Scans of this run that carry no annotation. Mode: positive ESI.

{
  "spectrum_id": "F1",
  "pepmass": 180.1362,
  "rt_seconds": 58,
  "peaks": [[86.0947, 100], [84.0794, 89], [129.1061, 27], [111.0928, 12], [153.1370, 12], [85.0839, 11], [83.0490, 10], [125.0841, 10], [180.1355, 9], [112.0742, 8], [163.0828, 8], [102.0924, 8], [147.1151, 7], [101.1044, 6], [139.9652, 6], [166.0707, 6], [146.9662, 5], [130.0980, 5], [148.0378, 5], [124.0859, 5], [95.0640, 4]]
}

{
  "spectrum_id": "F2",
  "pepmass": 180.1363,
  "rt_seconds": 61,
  "peaks": [[84.0801, 100], [86.0955, 54], [129.1012, 33], [147.1090, 7], [87.0987, 5], [101.1038, 5], [180.1368, 5], [130.0842, 4], [85.0829, 4], [121.0596, 4], [148.1138, 4], [112.0146, 3], [118.0847, 2], [122.0630, 2]]
}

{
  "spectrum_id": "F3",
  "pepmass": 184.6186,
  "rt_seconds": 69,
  "peaks": [[110.0702, 100], [86.0964, 24], [83.0570, 14], [166.0603, 13], [138.0643, 9], [156.0783, 8], [93.0463, 6], [111.0746, 6], [132.1025, 5], [157.1352, 5], [164.1196, 4], [160.9748, 4], [129.1081, 4], [84.0867, 3], [90.9439, 3], [166.0266, 3], [178.1333, 3], [141.9562, 3], [94.0504, 3], [161.0835, 3], [81.0426, 3], [124.0361, 3]]
}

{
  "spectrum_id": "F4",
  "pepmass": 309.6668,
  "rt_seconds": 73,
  "peaks": [[120.0802, 100], [177.1029, 49], [244.1664, 19], [86.0974, 9], [129.1024, 8], [208.1245, 7], [222.1336, 6], [226.1533, 6], [121.0847, 6], [301.1766, 6], [205.0963, 6], [115.0721, 5], [155.0829, 5], [147.1089, 5], [110.0682, 4], [225.1394, 4], [263.1116, 4], [214.1294, 4], [302.1903, 4], [84.0797, 4], [86.0609, 4], [171.0759, 4]]
}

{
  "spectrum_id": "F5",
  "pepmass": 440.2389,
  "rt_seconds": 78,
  "peaks": [[155.0812, 100], [127.0850, 60], [235.1089, 41], [86.0943, 30], [240.1718, 22], [268.1645, 21], [171.0735, 20], [143.0833, 20], [440.2352, 19], [120.0812, 17], [325.1858, 17], [177.1048, 15], [411.7302, 15], [412.2216, 14], [230.1140, 13], [121.0822, 12], [175.1155, 12], [425.2164, 10], [115.0777, 10], [388.7047, 9], [431.7263, 9], [172.0752, 9]]
}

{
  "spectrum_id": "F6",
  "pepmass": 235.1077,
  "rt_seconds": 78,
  "peaks": [[120.0796, 100], [235.1090, 56], [86.0952, 20], [129.1041, 17], [121.0824, 14], [207.1160, 12], [91.0536, 12], [84.0816, 11], [144.0504, 10], [110.0715, 9], [160.0732, 9], [163.0896, 9], [114.0421, 8], [199.1521, 7], [189.1028, 6], [92.0621, 6], [162.0827, 6], [144.0793, 6], [197.0983, 6], [214.0891, 6], [217.1086, 6], [83.0507, 6]]
}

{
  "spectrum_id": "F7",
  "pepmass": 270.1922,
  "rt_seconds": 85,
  "peaks": [[242.1970, 100], [110.0692, 87], [157.1054, 82], [270.1939, 58], [175.1229, 43], [86.0991, 42], [243.2007, 36], [211.1494, 32], [186.1239, 26], [84.0787, 24], [158.0854, 22], [183.1468, 21], [156.0776, 20], [193.1187, 16], [225.1716, 16], [189.1224, 14], [191.1355, 14], [112.0872, 14], [213.1379, 14], [120.0540, 13], [122.0678, 13], [132.0821, 13]]
}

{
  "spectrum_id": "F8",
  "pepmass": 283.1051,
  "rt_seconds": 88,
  "peaks": [[283.1024, 100], [120.0798, 51], [86.0952, 22], [166.0841, 20], [253.1311, 19], [112.0855, 14], [84.0767, 11], [174.9888, 11], [177.1330, 10], [178.1203, 10], [229.0813, 9], [96.0795, 9], [101.1096, 9], [116.0711, 8], [121.0903, 8], [83.0630, 8], [155.0061, 8], [96.0400, 8], [118.0589, 8], [145.0826, 8], [196.1429, 8], [171.1205, 7]]
}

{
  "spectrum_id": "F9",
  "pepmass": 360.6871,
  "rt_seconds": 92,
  "peaks": [[116.0693, 100], [360.6872, 80], [129.1012, 51], [333.0535, 41], [86.0949, 25], [84.0782, 24], [151.0484, 24], [261.1241, 18], [128.0694, 18], [196.9833, 17], [110.0730, 17], [355.1615, 16], [239.1487, 16], [299.0785, 16], [334.0580, 15], [139.0473, 13], [203.1035, 13], [289.1457, 13], [303.1415, 13], [331.0560, 13], [239.9879, 13], [233.1523, 12]]
}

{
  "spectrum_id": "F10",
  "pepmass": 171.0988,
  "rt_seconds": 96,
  "peaks": [[171.0976, 100], [130.9658, 11], [142.0652, 8], [107.9583, 6], [124.1059, 6], [131.9301, 6], [107.0462, 6]]
}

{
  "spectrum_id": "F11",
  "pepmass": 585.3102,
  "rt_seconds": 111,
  "peaks": [[368.1834, 100], [360.1600, 39], [227.1386, 33], [368.6840, 24], [283.0977, 21], [319.1180, 19], [264.1196, 14], [265.0937, 11], [379.6945, 10], [472.2448, 9], [380.6676, 8], [369.1710, 8], [274.1365, 7], [301.1099, 7], [380.1919, 7], [360.6629, 7], [228.1411, 6], [472.7365, 6], [347.1069, 6], [359.1753, 6], [273.1276, 6], [195.0872, 5]]
}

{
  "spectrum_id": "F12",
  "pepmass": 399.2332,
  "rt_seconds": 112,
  "peaks": [[399.2359, 100], [284.1413, 16], [306.1464, 16], [159.0904, 16], [368.1823, 15], [286.1538, 14], [86.0951, 13], [347.1108, 11], [112.0887, 10], [125.0693, 10], [181.0976, 9], [256.1398, 9], [329.1011, 9], [130.0643, 7], [384.2581, 7], [301.1064, 6], [142.0652, 6], [209.0922, 6], [115.0883, 5], [289.1151, 5], [287.1591, 5], [208.1070, 5]]
}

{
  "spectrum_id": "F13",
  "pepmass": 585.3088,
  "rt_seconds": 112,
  "peaks": [[368.1840, 100], [368.6839, 64], [227.1387, 60], [301.1044, 19], [369.1786, 16], [360.1665, 15], [255.1171, 14], [472.7506, 13], [283.1005, 12], [303.0677, 11], [380.1921, 10], [359.1797, 9], [265.0786, 9], [360.6545, 8], [184.1333, 8], [267.0453, 8], [319.1192, 8], [347.1136, 8], [472.2486, 7], [264.1300, 7], [329.0984, 7], [370.1808, 7]]
}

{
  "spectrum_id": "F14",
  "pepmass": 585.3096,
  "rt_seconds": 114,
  "peaks": [[368.1823, 100], [227.1384, 51], [368.6814, 42], [359.1780, 21], [360.1591, 15], [319.1143, 14], [369.1853, 14], [143.0857, 13], [185.1018, 11], [171.0749, 10], [361.1766, 10], [273.1381, 10], [361.1465, 9], [329.0990, 9], [293.0888, 9], [84.9598, 9], [301.1048, 9], [369.6643, 9], [264.1216, 8], [284.1026, 8], [86.0950, 7], [264.1049, 7]]
}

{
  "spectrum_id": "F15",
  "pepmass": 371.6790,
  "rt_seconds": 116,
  "peaks": [[185.1287, 100], [136.0745, 53], [186.1293, 21], [86.0950, 15], [110.0724, 10], [320.1693, 9], [157.1325, 9], [84.0813, 8], [275.1496, 8], [112.0874, 7], [292.1767, 7], [252.1358, 7], [91.0545, 6], [140.1105, 6], [321.1714, 5], [227.1431, 5], [239.1057, 5], [112.1131, 5], [233.1286, 5], [137.0783, 5], [225.1065, 4], [157.0982, 4]]
}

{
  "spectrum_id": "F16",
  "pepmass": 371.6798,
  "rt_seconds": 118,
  "peaks": [[136.0745, 100], [185.1280, 67], [86.0961, 23], [252.1431, 14], [110.0713, 7], [137.0754, 7], [320.1673, 7], [177.1025, 7], [114.0919, 6], [292.1766, 6], [216.0906, 6], [239.1074, 5], [195.1187, 5], [157.0974, 5], [321.1785, 4], [76.0406, 4], [91.0572, 4], [253.1419, 4], [84.0807, 4], [197.1373, 4], [227.1141, 4], [271.1735, 4]]
}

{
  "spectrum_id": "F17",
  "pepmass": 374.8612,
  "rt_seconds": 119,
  "peaks": [[110.0713, 100], [86.0953, 85], [136.0775, 79], [233.1286, 63], [84.0763, 60], [337.1733, 52], [129.1040, 49], [244.1350, 35], [133.0598, 29], [152.0796, 29], [341.2331, 29], [227.1111, 26], [251.1533, 25], [86.0640, 23], [185.1047, 23], [309.1825, 23], [308.1170, 21], [234.1262, 21], [354.6705, 20], [96.0792, 19], [166.0584, 19], [251.1216, 19]]
}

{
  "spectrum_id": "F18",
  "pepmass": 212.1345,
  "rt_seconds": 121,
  "peaks": [[84.0797, 100], [136.0761, 88], [86.0954, 54], [119.0479, 46], [129.1011, 27], [147.0465, 22], [138.1268, 18], [120.0491, 11], [183.1501, 11], [132.1028, 8], [91.0569, 7], [154.0643, 7], [98.0529, 7], [92.0598, 6], [191.0786, 6], [85.0820, 5], [109.0626, 5], [137.0742, 5], [101.1135, 5], [188.1043, 5], [101.0384, 4], [127.0856, 4]]
}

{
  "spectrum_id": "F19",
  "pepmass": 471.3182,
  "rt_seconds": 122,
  "peaks": [[245.1861, 100], [86.0955, 66], [249.1201, 39], [244.1304, 18], [246.1888, 12], [227.1374, 10], [181.1342, 7], [153.1389, 6], [359.1864, 4], [87.0990, 4], [136.0750, 3], [359.6793, 3], [245.1310, 3], [227.1723, 3], [318.1360, 3], [159.0948, 2], [158.0930, 2], [132.1013, 2]]
}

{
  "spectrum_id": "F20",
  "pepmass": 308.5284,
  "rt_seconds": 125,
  "peaks": [[86.0954, 100], [157.1357, 10], [87.0965, 10], [84.0810, 10], [129.1003, 9], [143.1194, 9], [120.0760, 8], [185.1278, 8], [130.0523, 8], [265.1581, 7], [199.1857, 6], [211.0987, 6], [85.0821, 6], [175.1141, 6], [286.1869, 6], [183.1104, 5], [199.1033, 5], [232.1423, 5], [137.0762, 5], [227.1085, 5], [166.0852, 4], [227.1729, 4]]
}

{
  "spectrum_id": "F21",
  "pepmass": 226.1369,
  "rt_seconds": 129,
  "peaks": [[181.0967, 100], [125.0702, 36], [136.0744, 23], [119.0476, 13], [91.0525, 10], [185.1272, 8], [153.1023, 8], [132.1020, 8], [147.0412, 6], [86.0936, 5], [107.0482, 3], [179.0817, 3], [175.1048, 3], [185.1061, 3], [181.1377, 3], [84.0428, 3], [186.1426, 2], [157.1197, 2]]
}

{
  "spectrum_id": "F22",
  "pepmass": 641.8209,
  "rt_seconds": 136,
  "peaks": [[314.1710, 100], [641.8207, 58], [269.1069, 44], [217.1177, 40], [397.1656, 23], [485.2385, 23], [110.0701, 21], [315.1740, 19], [235.1183, 17], [363.1779, 14], [533.7678, 13], [166.0600, 13], [266.1249, 12], [380.1705, 11], [155.0896, 10], [252.0805, 10], [485.7389, 10], [534.2665, 8], [302.1466, 8], [639.3533, 6], [241.1112, 6], [398.1654, 6]]
}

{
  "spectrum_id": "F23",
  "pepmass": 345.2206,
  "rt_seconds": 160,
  "peaks": [[110.0701, 100], [251.1497, 77], [229.1541, 67], [223.1548, 56], [116.0693, 37], [178.1334, 33], [86.0954, 25], [252.1541, 13], [230.1587, 11], [138.0645, 8], [183.1472, 8], [234.1249, 7], [217.1499, 6], [211.1447, 6], [158.0952, 6], [111.0719, 5], [319.2126, 5], [206.1306, 4], [93.0442, 4], [83.0566, 4], [224.1566, 4], [166.0634, 4]]
}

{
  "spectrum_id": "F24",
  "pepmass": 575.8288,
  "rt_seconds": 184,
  "peaks": [[344.1839, 100], [229.1542, 41], [227.1043, 37], [197.1653, 37], [225.1603, 31], [199.1079, 30], [120.0812, 28], [455.2650, 26], [245.1326, 21], [474.7415, 21], [98.0940, 19], [345.1854, 18], [118.0871, 18], [342.1842, 16], [229.1175, 16], [217.1336, 15], [86.0957, 15], [326.1741, 12], [566.3310, 12], [340.6948, 11], [456.2715, 11], [195.1131, 10]]
}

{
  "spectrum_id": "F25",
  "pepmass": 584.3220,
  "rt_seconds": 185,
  "peaks": [[231.1244, 100], [211.1444, 68], [326.2085, 61], [259.1196, 59], [146.0329, 42], [356.1750, 41], [183.1501, 39], [116.0709, 38], [360.1902, 32], [86.0962, 30], [164.0464, 22], [229.1570, 19], [327.2107, 12], [212.1483, 10], [263.1403, 10], [260.1216, 9], [120.0774, 8], [469.2484, 7], [245.1118, 6], [199.1060, 6], [195.1180, 6], [163.0641, 6]]
}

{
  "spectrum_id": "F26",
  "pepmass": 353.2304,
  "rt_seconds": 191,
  "peaks": [[353.2309, 100], [235.1045, 31], [179.1189, 24], [351.2178, 14], [120.0786, 8], [196.1328, 8], [137.1048, 8], [236.1102, 7], [110.0747, 6], [105.0568, 6], [147.0918, 6], [156.0421, 6], [170.0624, 6], [133.0326, 6], [177.0583, 5], [83.0871, 5], [151.0824, 5], [167.1411, 5], [315.1217, 5], [103.0532, 5], [169.0910, 5], [195.1088, 5]]
}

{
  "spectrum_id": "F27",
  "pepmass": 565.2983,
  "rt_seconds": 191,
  "peaks": [[230.1123, 100], [193.0974, 73], [226.1177, 26], [171.1489, 22], [213.0896, 16], [446.2045, 15], [120.0814, 14], [344.1804, 13], [242.1444, 13], [468.2363, 12], [177.0994, 11], [221.0903, 11], [245.1078, 10], [231.1132, 10], [318.1434, 9], [409.2393, 9], [562.2701, 9], [325.1491, 9], [229.1573, 8], [337.1756, 8], [326.1648, 8], [212.1460, 8]]
}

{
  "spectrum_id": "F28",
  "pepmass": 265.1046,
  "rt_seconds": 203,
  "peaks": [[265.1057, 100], [247.1829, 18], [193.0786, 12], [193.0420, 11], [141.1347, 10], [214.1144, 9], [102.0571, 9], [153.0477, 8], [241.1225, 8], [83.0497, 7], [173.0188, 7], [176.0732, 7], [158.0069, 6], [232.8485, 6], [200.9582, 6], [150.0115, 6], [170.0889, 6], [170.9335, 5], [248.1842, 5], [180.0693, 5], [247.1420, 4], [202.9997, 4]]
}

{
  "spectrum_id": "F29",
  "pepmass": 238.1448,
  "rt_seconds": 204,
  "peaks": [[178.1224, 100], [238.1455, 88], [179.1233, 16], [148.0772, 14], [197.1315, 14], [119.0857, 12], [109.0682, 11], [136.1130, 11], [109.0974, 11], [166.9576, 11], [155.9698, 10], [115.0526, 9], [199.0652, 9], [205.0577, 7], [123.1213, 7], [108.0766, 7], [150.1257, 5], [171.9964, 5], [166.0882, 4]]
}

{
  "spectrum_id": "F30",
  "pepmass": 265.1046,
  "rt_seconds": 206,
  "peaks": [[233.1317, 100], [224.1276, 50], [242.1336, 48], [265.1027, 47], [215.1196, 35], [95.0845, 20], [251.1388, 20], [206.1142, 16], [200.1123, 15], [223.1563, 14], [234.1328, 14], [81.0679, 13], [187.0862, 12], [129.0701, 12], [98.9750, 12], [161.0660, 11], [163.0790, 10], [176.0960, 10], [144.0656, 9], [231.1141, 9], [208.1095, 9], [182.0999, 9]]
}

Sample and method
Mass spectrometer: maXis
Method: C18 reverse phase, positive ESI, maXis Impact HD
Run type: blank
Study: HMP cultures full set
Accession: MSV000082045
